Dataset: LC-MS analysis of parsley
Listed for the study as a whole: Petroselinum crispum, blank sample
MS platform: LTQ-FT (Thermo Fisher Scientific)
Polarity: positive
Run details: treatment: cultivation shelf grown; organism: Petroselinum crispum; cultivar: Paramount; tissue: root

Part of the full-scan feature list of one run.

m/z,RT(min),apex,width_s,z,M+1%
437.1721,49.65,7.3e4,25,2,40
772.3545,49.68,6.5e4,25,1,40
541.2434,49.68,2.9e4,20,1,37
777.3095,49.71,5.0e4,20,1,41
689.2961,49.71,4.6e4,28,1,39
614.3003,49.74,3.7e4,15,-,-
552.8723,49.74,3.3e4,40,-,-
691.0860,49.74,3.0e4,22,-,-
849.2973,49.77,8.1e4,18,1,44
884.3348,49.77,2.9e4,17,1,45
692.2916,49.79,9.0e4,15,1,34
472.0698,49.82,6.3e4,15,1,21
879.3443,49.82,3.5e4,26,1,70
579.2074,49.82,3.5e4,13,1,29
691.0963,49.82,3.1e4,13,-,-
553.1554,49.85,8.9e4,16,1,23
614.3191,49.85,3.2e4,13,-,-
1127.2895,49.96,4.0e4,12,1,55
524.6821,49.96,3.9e4,29,-,-
271.0600,50.01,7.7e4,9,1,15
691.0964,50.03,4.2e4,17,-,-
552.8791,50.03,3.7e4,30,-,-
869.3067,50.03,3.1e4,19,-,-
1255.2640,50.06,5.6e4,17,1,63
614.3084,50.06,4.5e4,24,-,-
1205.3363,50.08,4.8e4,13,1,64
704.2553,50.11,9.6e4,16,1,32
767.1674,50.11,5.5e4,55,1,44
436.1643,50.14,3.0e4,16,2,39
669.1958,50.14,2.9e4,14,1,31
614.3160,50.22,3.7e4,7,-,-
552.8866,50.22,3.2e4,11,-,-
614.3363,50.24,3.3e4,8,-,-
552.9046,50.24,2.9e4,10,-,-
587.1970,50.27,3.2e4,19,1,29
572.2548,50.30,8.6e4,17,1,22
763.2444,50.39,5.5e4,14,1,41
614.3163,50.39,3.3e4,31,-,-
552.8869,50.42,3.1e4,31,-,-
691.1071,50.45,3.0e4,12,-,-
614.2963,50.48,3.1e4,9,-,-
512.2702,50.57,8.3e4,13,1,24
525.1967,50.59,9.2e4,15,1,26
356.6647,50.59,3.0e4,11,2,34
614.3328,50.63,3.8e4,19,-,-
691.1210,50.63,3.1e4,17,-,-
801.1886,50.66,6.9e4,19,1,35
659.2550,50.76,6.6e4,17,1,31
763.2457,50.76,6.0e4,17,1,36
614.2906,50.76,4.3e4,10,-,-
551.1764,50.79,9.5e4,19,1,29
367.1388,50.79,7.7e4,13,1,17
676.2823,50.79,5.8e4,17,-,-
568.2029,50.79,3.5e4,19,1,33
677.2833,50.82,4.5e4,17,1,45
623.2130,50.85,7.5e4,34,1,35
1323.4537,50.85,6.3e4,11,1,66
1358.4909,50.85,3.9e4,11,1,80
614.2915,50.88,4.8e4,8,-,-
552.8642,50.88,4.0e4,13,-,-
691.0818,50.88,4.0e4,19,-,-
311.1279,50.88,3.5e4,9,-,-
777.1886,50.88,3.2e4,19,-,-
656.2320,50.88,2.8e4,17,-,-
552.8510,50.91,3.2e4,8,-,-
502.6147,50.94,3.1e4,10,-,-
549.1244,50.98,1.1e5,19,1,28
694.3124,50.98,6.1e4,13,1,28
614.3006,50.98,5.0e4,17,-,-
552.8768,50.98,4.2e4,55,-,-
873.3387,51.01,1.0e5,17,1,43
772.2861,51.01,7.6e4,25,2,72
857.3039,51.01,7.5e4,32,1,51
845.3036,51.01,7.4e4,29,1,54
883.3305,51.01,4.4e4,13,2,81
552.8703,51.01,3.2e4,27,-,-
549.1608,51.04,3.4e4,15,1,35
552.8931,51.07,3.5e4,12,-,-
1323.4541,51.14,6.7e4,13,1,69
313.0917,51.14,5.1e4,10,1,14
552.8859,51.14,4.4e4,15,-,-
691.1013,51.14,4.4e4,23,-,-
520.1172,51.14,3.3e4,9,-,-
502.6211,51.14,3.1e4,10,-,-
311.1279,51.17,4.3e4,17,1,17
924.3311,51.17,4.0e4,17,-,-
1358.4914,51.17,3.7e4,13,-,-
614.3377,51.20,5.1e4,11,-,-
552.9061,51.20,4.3e4,10,-,-
691.1251,51.20,4.3e4,9,-,-
1146.4055,51.20,3.1e4,13,1,60
614.3059,51.23,4.2e4,55,-,-
425.1444,51.23,3.2e4,15,-,-
585.1817,51.26,3.9e4,17,1,23
857.2152,51.29,4.1e4,15,1,56
459.1499,51.29,3.4e4,15,1,32
772.2964,51.36,3.1e4,16,1,35
691.1095,51.36,3.0e4,18,-,-
614.3250,51.39,3.6e4,8,-,-
586.2792,51.42,3.4e4,20,1,26
847.2289,51.42,3.2e4,16,1,40
520.0908,51.46,3.2e4,20,-,-
614.2986,51.49,3.3e4,12,-,-
710.3064,51.52,8.0e4,28,1,35
436.1641,51.52,5.7e4,54,-,-
702.2388,51.59,3.5e4,16,1,40
935.3180,51.63,1.1e5,12,1,42
512.2701,51.63,3.9e4,14,1,27
596.2631,51.63,3.1e4,16,1,39
693.1657,51.73,9.5e4,16,1,33
687.2723,51.79,4.3e4,14,-,-
666.3165,51.83,3.1e4,14,1,24
614.3416,51.89,3.0e4,24,-,-
742.2842,51.93,4.5e4,12,1,31
552.8968,51.96,3.4e4,49,-,-
614.3244,51.99,3.6e4,18,-,-
425.0923,51.99,3.1e4,17,1,22
704.2547,51.99,3.1e4,19,1,32
871.3212,52.05,8.0e4,45,1,41
695.1583,52.08,5.1e4,16,1,30
614.3291,52.10,3.9e4,12,-,-
691.1178,52.10,3.3e4,18,-,-
614.3011,52.16,3.4e4,13,-,-
709.2488,52.19,6.8e4,14,1,38
452.1771,52.19,3.4e4,16,2,30
437.1717,52.22,1.1e5,20,2,37
744.2857,52.22,5.7e4,14,1,34
873.3368,52.25,6.8e4,21,1,41
712.3221,52.28,5.1e4,13,1,39
529.2575,52.28,4.7e4,15,1,29
356.6645,52.28,4.1e4,15,2,46
710.3063,52.31,3.3e4,17,-,-
614.3197,52.35,3.8e4,19,-,-
552.8842,52.35,3.2e4,16,-,-
827.2024,52.35,3.1e4,15,1,50
476.1759,52.41,1.1e5,19,1,21
688.2593,52.44,3.0e4,16,1,37
653.2225,52.48,3.6e4,18,-,-
709.2485,52.61,8.5e4,17,1,39
744.2854,52.61,6.1e4,17,1,35
849.2443,52.65,6.4e4,34,1,48
679.2382,52.72,8.5e4,16,1,42
714.2753,52.72,4.7e4,16,1,36
691.1266,52.79,3.2e4,8,-,-
685.2566,52.82,6.0e4,20,1,38
552.9059,52.82,3.2e4,22,-,-
495.1469,52.85,4.8e4,17,1,20
511.1209,52.85,3.1e4,20,1,20
566.2526,52.92,5.2e4,13,1,29
614.3409,52.92,3.8e4,18,-,-
552.9147,52.95,3.1e4,12,-,-
614.3236,53.08,3.8e4,10,-,-
691.1124,53.08,3.6e4,16,-,-
552.8944,53.08,3.4e4,20,-,-
1238.7975,53.11,1.1e5,12,3,162
485.2377,53.11,4.1e4,16,1,21
546.2905,53.14,2.9e4,14,1,26
1021.3180,53.18,1.0e5,14,1,56
614.3398,53.18,4.3e4,8,-,-
552.9121,53.18,3.8e4,12,-,-
585.1811,53.25,1.0e5,14,1,25
453.1388,53.25,7.9e4,20,1,26
614.3519,53.25,3.8e4,10,-,-
635.1603,53.28,6.7e4,16,1,32
653.2225,53.28,4.5e4,18,1,33
856.3021,53.31,6.7e4,16,1,43
919.2649,53.31,5.7e4,16,1,52
614.3147,53.35,4.2e4,12,-,-
691.1003,53.35,3.4e4,18,-,-
552.8854,53.35,3.4e4,14,-,-
873.2961,53.38,1.3e5,22,1,55
434.7113,53.38,3.3e4,12,2,44
551.3072,53.38,2.9e4,20,1,26
452.1771,53.41,5.7e4,31,2,41
908.3333,53.41,3.7e4,22,1,59
479.1545,53.41,3.6e4,18,1,23
871.3209,53.45,5.8e4,27,1,50
582.2477,53.45,3.0e4,16,1,29
745.2331,53.48,6.4e4,14,1,40
436.1639,53.52,8.1e4,25,-,-
805.2184,53.65,1.1e5,17,1,37
845.2653,53.65,4.8e4,17,1,50
614.3501,53.65,3.0e4,11,-,-
614.3121,53.73,4.6e4,11,-,-
552.8817,53.73,4.0e4,13,-,-
1137.0885,53.76,7.4e4,11,1,38
1038.5333,53.76,5.7e4,13,2,136
795.4524,53.76,4.4e4,13,1,40
607.7557,53.76,3.7e4,15,2,62
1120.0613,53.80,1.2e5,13,2,177
663.1976,53.80,1.0e5,15,1,31
439.3569,53.80,1.0e5,15,1,35
974.5317,53.80,9.6e4,15,1,51
552.9004,53.80,4.8e4,22,-,-
691.1224,53.80,4.8e4,52,-,-
958.0054,53.80,3.8e4,11,-,-
501.1343,53.80,3.8e4,15,1,21
633.4000,53.80,3.3e4,13,1,41
502.6373,53.80,3.1e4,37,-,-
614.3321,53.84,5.5e4,64,-,-
614.3417,53.87,4.7e4,26,-,-
552.9090,53.87,4.0e4,30,-,-
691.1320,53.87,3.9e4,18,-,-
598.2702,53.94,3.2e4,17,1,32
745.2331,54.09,1.1e5,15,1,38
803.2540,54.19,2.8e4,15,1,46
665.1705,54.26,4.2e4,15,1,30
183.0863,54.26,2.9e4,23,-,-
651.2852,54.30,4.2e4,17,1,27
668.3118,54.30,3.3e4,15,1,29
614.3253,54.37,2.9e4,15,-,-
845.2646,54.40,5.7e4,16,1,51
414.2384,54.50,1.1e5,14,1,23
614.3183,54.50,3.6e4,26,-,-
691.1045,54.50,3.3e4,18,-,-
552.8879,54.50,3.2e4,18,-,-
614.3055,54.54,3.5e4,10,-,-
691.0874,54.54,2.9e4,14,-,-
742.2840,54.57,7.0e4,14,1,34
774.3107,54.60,4.2e4,14,1,37
614.2987,54.60,3.0e4,16,-,-
552.8726,54.60,2.9e4,14,-,-
582.2475,54.70,4.1e4,14,1,29
414.1215,54.74,3.5e4,25,1,19
552.9115,54.77,2.8e4,10,-,-
669.2173,54.80,8.4e4,17,1,40
814.2993,54.86,9.6e4,20,1,38
436.1638,54.86,6.1e4,50,2,45
614.3085,54.86,2.9e4,16,-,-
566.2389,54.89,3.9e4,14,1,36
614.3315,54.89,3.8e4,14,-,-
552.9028,54.89,3.5e4,12,-,-
816.3153,54.98,5.5e4,38,1,41
614.3379,54.98,4.0e4,30,-,-
1005.2655,55.07,7.8e4,15,1,53
538.2578,55.07,3.9e4,28,1,31
183.0861,55.07,3.1e4,50,1,11
614.2924,55.20,3.6e4,12,-,-
552.8606,55.20,3.5e4,10,-,-
691.0760,55.20,3.2e4,10,-,-
747.2488,55.24,1.2e5,14,1,40
710.3063,55.24,3.7e4,14,1,30
552.8666,55.24,3.2e4,20,-,-
714.2899,55.27,9.2e4,16,1,36
831.2335,55.30,5.2e4,16,1,50
691.1248,55.34,3.0e4,20,-,-
611.2807,55.37,3.8e4,22,1,31
517.3016,55.41,1.3e5,14,1,29
614.3046,55.41,3.0e4,12,-,-
614.3152,55.47,3.5e4,15,-,-
691.0968,55.51,3.0e4,51,-,-
552.8782,55.51,3.0e4,21,-,-
857.3004,55.54,1.2e5,23,1,51
892.3377,55.54,3.4e4,23,1,51
614.3339,55.62,3.4e4,23,-,-
650.3099,55.69,3.6e4,13,1,31
799.2073,55.69,3.5e4,17,1,40
183.0857,55.72,3.1e4,23,-,-
433.2330,55.72,3.0e4,15,1,25
614.3241,55.79,3.2e4,21,-,-
691.1119,55.79,2.8e4,21,-,-
552.8875,55.86,2.8e4,19,-,-
685.2565,55.93,2.9e4,15,1,29
614.3033,55.97,2.8e4,12,-,-
614.3156,56.00,3.3e4,17,-,-
584.2633,56.04,4.5e4,18,1,32
580.2321,56.07,5.2e4,21,-,-
927.4945,56.07,4.5e4,15,1,55
183.0859,56.14,3.2e4,38,-,-
614.3123,56.17,2.9e4,11,-,-
479.1543,56.32,1.3e5,17,1,25
740.2685,56.32,5.7e4,31,1,33
624.2580,56.45,3.0e4,14,1,30
454.2434,56.61,4.2e4,17,1,21
439.3569,56.64,4.3e4,13,1,32
795.4526,56.64,3.6e4,13,1,44
183.0861,56.64,2.8e4,33,-,-
957.5054,56.68,3.5e4,13,1,60
614.3384,56.71,3.2e4,24,-,-
436.2327,56.74,2.9e4,27,1,27
758.2802,56.77,9.0e4,21,1,35
773.2652,56.77,5.2e4,13,1,42
833.2490,57.00,1.3e5,17,1,42
614.3171,57.00,3.2e4,10,-,-
742.2843,57.07,5.9e4,23,1,36
614.3256,57.11,3.2e4,11,-,-
552.8911,57.11,2.9e4,15,-,-
183.0860,57.22,3.0e4,50,-,-
726.2896,57.29,7.6e4,15,1,34
614.3170,57.29,3.3e4,23,-,-
772.2955,57.32,1.1e5,37,1,36
885.2074,57.50,7.2e4,14,1,44
592.3743,57.57,5.9e4,17,1,37
650.3103,57.57,4.4e4,17,1,36
581.2704,57.57,3.7e4,17,1,29
614.3082,57.60,3.0e4,14,-,-
552.8797,57.60,3.0e4,39,-,-
614.3405,57.63,3.0e4,10,-,-
691.1166,57.68,3.3e4,23,-,-
566.2531,57.71,1.2e5,15,1,30
183.0861,57.71,3.1e4,34,-,-
648.2952,57.73,3.5e4,15,1,33
691.0965,57.76,3.0e4,26,-,-
614.3052,57.79,3.0e4,18,-,-
183.0862,57.79,2.9e4,11,-,-
614.3285,57.84,3.8e4,19,-,-
305.1018,57.92,3.4e4,19,-,-
614.2939,57.98,3.0e4,23,-,-
598.2789,58.01,4.4e4,17,1,30
582.2478,58.04,7.8e4,28,-,-
470.1654,58.04,5.6e4,18,1,26
453.1389,58.07,5.5e4,16,1,24
552.8938,58.07,2.9e4,12,-,-
740.2425,58.15,4.6e4,36,1,33
614.3336,58.18,3.0e4,14,-,-
1098.3895,58.36,3.5e4,14,1,52
614.3153,58.36,3.2e4,14,-,-
859.2653,58.39,6.7e4,16,1,52
552.9034,58.42,2.9e4,27,-,-
614.3351,58.45,3.2e4,31,-,-
602.2737,58.48,7.0e4,25,-,-
183.0859,58.51,3.2e4,48,-,-
552.8950,58.51,3.0e4,35,-,-
614.3265,58.57,3.3e4,23,-,-
596.2633,58.59,5.2e4,14,1,28
798.2722,58.65,3.2e4,18,1,37
782.3095,58.74,4.0e4,13,1,38
741.2709,58.80,5.6e4,12,-,-
691.1136,58.84,2.9e4,41,-,-
598.2787,58.97,4.3e4,18,1,35
368.2428,59.04,3.3e4,14,1,17
614.3504,59.04,3.0e4,16,-,-
376.2302,59.13,3.7e4,14,1,24
614.3417,59.16,3.5e4,26,-,-
552.9103,59.16,3.2e4,13,-,-
691.1306,59.19,3.1e4,26,-,-
552.2373,59.27,1.3e5,13,1,26
614.3233,59.30,2.8e4,8,-,-
564.2373,59.35,3.0e4,17,1,31
624.2583,59.38,7.5e4,14,1,35
796.2889,59.44,6.5e4,16,1,37
782.3274,59.44,3.7e4,14,1,36
614.3195,59.50,3.3e4,11,-,-
552.8928,59.50,2.9e4,19,-,-
648.2945,59.59,4.5e4,13,1,33
628.2891,59.75,2.9e4,16,1,25
410.1994,59.75,2.8e4,14,-,-
614.2943,59.92,3.2e4,10,-,-
614.3260,60.02,2.9e4,30,-,-
741.2827,60.06,5.0e4,18,1,40
614.2738,60.06,3.7e4,22,1,38
782.3271,60.13,3.9e4,11,-,-
614.3176,60.19,3.1e4,28,-,-
401.3160,60.22,8.3e4,12,1,24
552.9044,60.27,2.8e4,17,-,-
576.3795,60.32,5.3e4,12,1,33
691.0820,60.32,3.1e4,11,-,-
767.3168,60.35,4.2e4,15,1,36
614.3003,60.42,4.2e4,15,-,-
552.8730,60.42,3.8e4,15,-,-
691.0900,60.42,3.5e4,9,-,-
614.3069,60.45,3.6e4,11,-,-
552.8802,60.45,3.0e4,19,-,-
598.2788,60.47,4.0e4,16,1,35
278.2113,60.50,9.6e4,16,1,16
398.2436,60.50,7.6e4,13,1,23
568.2551,60.53,3.8e4,12,1,31
614.3188,60.53,3.5e4,8,-,-
552.8884,60.53,3.0e4,8,-,-
691.1082,60.53,2.9e4,14,-,-
614.3271,60.59,3.3e4,32,-,-
626.2737,60.65,6.6e4,15,1,30
596.2631,60.65,5.0e4,27,1,28
973.5007,60.65,3.9e4,13,1,52
782.3093,60.84,1.3e5,16,1,38
788.3264,60.84,3.2e4,16,1,36
614.3359,60.98,3.0e4,12,-,-
449.3370,61.05,3.8e4,12,1,27
564.2370,61.12,7.2e4,18,1,24
596.2630,61.32,1.0e5,24,1,34
796.2885,61.42,9.9e4,24,1,38
614.3141,61.49,3.1e4,26,-,-
681.2797,61.54,3.5e4,15,1,36
741.2832,61.54,3.3e4,17,1,36
725.2883,61.54,2.9e4,15,1,45
614.3061,61.67,3.2e4,9,-,-
564.2372,61.80,9.2e4,18,1,34
468.2049,61.80,3.0e4,22,1,37
670.3003,61.82,1.1e5,14,1,32
614.3417,61.82,2.9e4,10,-,-
280.2269,62.01,1.2e5,11,1,19
800.2931,62.04,3.5e4,18,-,-
405.2378,62.06,6.4e4,12,1,22
614.3528,62.06,2.9e4,7,-,-
896.4970,62.11,8.9e4,12,1,54
582.2496,62.11,5.6e4,23,-,-
405.2389,62.13,1.2e5,10,1,12
316.1720,62.16,5.6e4,15,-,-
394.9181,62.18,8.7e4,10,-,-
460.7520,62.18,6.8e4,8,-,-
